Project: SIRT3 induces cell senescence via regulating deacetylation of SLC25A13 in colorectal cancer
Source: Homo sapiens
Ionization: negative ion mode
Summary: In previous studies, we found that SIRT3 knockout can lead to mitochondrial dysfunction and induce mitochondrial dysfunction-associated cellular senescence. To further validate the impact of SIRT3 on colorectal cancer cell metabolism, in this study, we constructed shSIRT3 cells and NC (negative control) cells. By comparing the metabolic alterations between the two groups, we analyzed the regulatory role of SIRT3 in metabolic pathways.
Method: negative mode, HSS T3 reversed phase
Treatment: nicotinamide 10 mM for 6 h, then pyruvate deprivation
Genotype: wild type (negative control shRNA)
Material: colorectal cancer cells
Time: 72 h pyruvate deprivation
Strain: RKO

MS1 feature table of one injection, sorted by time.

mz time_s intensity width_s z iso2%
89.0225 6 1.9e7 19 - -
103.9183 7 2.1e6 8 - -
146.9367 9 2.8e6 11 - -
88.9862 12 1.4e7 4 - -
243.8980 18 2.4e6 31 - -
88.9862 21 1.7e7 9 - -
89.0225 27 1.6e7 9 - -
207.9296 34 7.0e6 32 - -
209.9475 38 2.6e6 4 1 13
289.9479 39 7.1e6 4 1 25
175.9670 39 4.1e6 6 1 15
275.9048 39 3.3e6 5 1 -
304.9075 39 3.2e6 5 1 44
192.9573 39 2.4e6 4 - -
158.9768 40 4.2e7 5 1 15
272.9578 40 2.8e7 5 1 28
386.9378 40 6.7e6 4 1 44
159.9775 40 5.6e6 5 1 4
130.9818 40 5.0e6 5 1 13
112.9837 41 3.1e7 4 - -
226.9645 41 1.6e7 4 - -
340.9448 41 2.5e6 3 - -
228.9621 41 2.2e6 4 - -
362.9394 42 1.9e7 4 - -
430.9263 42 6.7e6 4 1 -
498.9139 42 5.5e6 4 1 -
364.9358 42 2.2e6 4 - -
156.9736 42 2.1e6 3 - -
566.9007 43 4.9e6 4 1 15
634.8879 43 3.9e6 4 1 16
702.8752 43 3.0e6 4 1 14
770.8622 43 2.2e6 4 1 15
314.9310 44 3.0e6 4 - -
246.9435 44 2.2e6 4 - -
316.9464 45 1.2e8 4 1 2
384.9338 45 9.5e7 4 1 -
248.9592 45 9.2e7 5 1 2
452.9210 45 8.6e7 4 1 3
520.9081 45 7.1e7 4 1 4
588.8953 45 6.4e7 4 1 4
656.8825 45 4.3e7 4 - -
180.9713 45 3.9e7 5 1 1
724.8697 45 3.4e7 4 - -
792.8568 45 2.2e7 4 - -
536.8819 45 1.6e7 4 1 -
860.8438 45 1.5e7 4 - -
468.8947 45 1.4e7 4 1 -
604.8691 45 1.4e7 4 - -
672.8563 45 1.2e7 4 - -
400.9075 45 1.0e7 4 - -
740.8436 45 9.7e6 4 - -
332.9205 45 8.7e6 5 1 -
112.9837 46 1.6e8 5 1 1
264.9332 46 4.3e6 5 - -
128.9577 46 2.2e6 7 - -
244.8964 47 1.5e7 3 - -
222.9143 47 1.2e7 3 - -
306.9179 47 5.1e6 4 - -
296.8891 48 7.5e6 3 - -
238.9304 48 7.2e6 5 - -
170.9425 48 5.6e6 6 - -
298.8861 48 4.8e6 3 - -
340.8285 48 2.3e6 4 - -
338.8315 48 2.2e6 4 - -
102.9550 49 6.0e7 4 - -
278.8286 49 2.6e7 4 - -
104.9520 49 2.0e7 5 - -
276.8315 49 1.9e7 4 - -
96.9202 49 1.8e7 3 - -
286.8604 49 1.5e7 3 - -
288.8575 49 1.5e7 3 - -
218.8727 49 1.2e7 4 - -
220.8697 49 1.2e7 4 - -
280.8257 49 1.2e7 4 - -
228.9016 49 1.0e7 3 - -
160.9137 49 9.1e6 4 - -
346.8158 49 8.9e6 3 - -
336.7872 49 8.7e6 4 - -
225.0603 49 7.0e6 3 - -
230.8986 49 6.5e6 3 - -
344.8187 49 6.0e6 3 - -
338.7840 49 5.9e6 3 - -
162.9107 49 5.6e6 4 - -
334.7900 49 5.5e6 4 - -
290.8544 49 4.8e6 3 - -
294.8025 49 4.7e6 4 - -
354.8476 49 4.7e6 3 - -
172.0211 49 4.5e6 3 - -
222.8668 49 4.4e6 4 - -
292.8263 49 4.3e6 6 - -
404.7742 49 3.9e6 3 - -
294.8232 49 3.9e6 6 - -
348.8127 49 3.8e6 3 - -
462.7329 49 3.8e6 3 - -
356.8446 49 3.8e6 3 - -
292.8055 49 3.4e6 3 - -
414.8031 49 3.0e6 3 - -
302.8343 49 2.6e6 3 - -
304.8314 49 2.6e6 3 - -
472.7613 49 2.4e6 3 - -
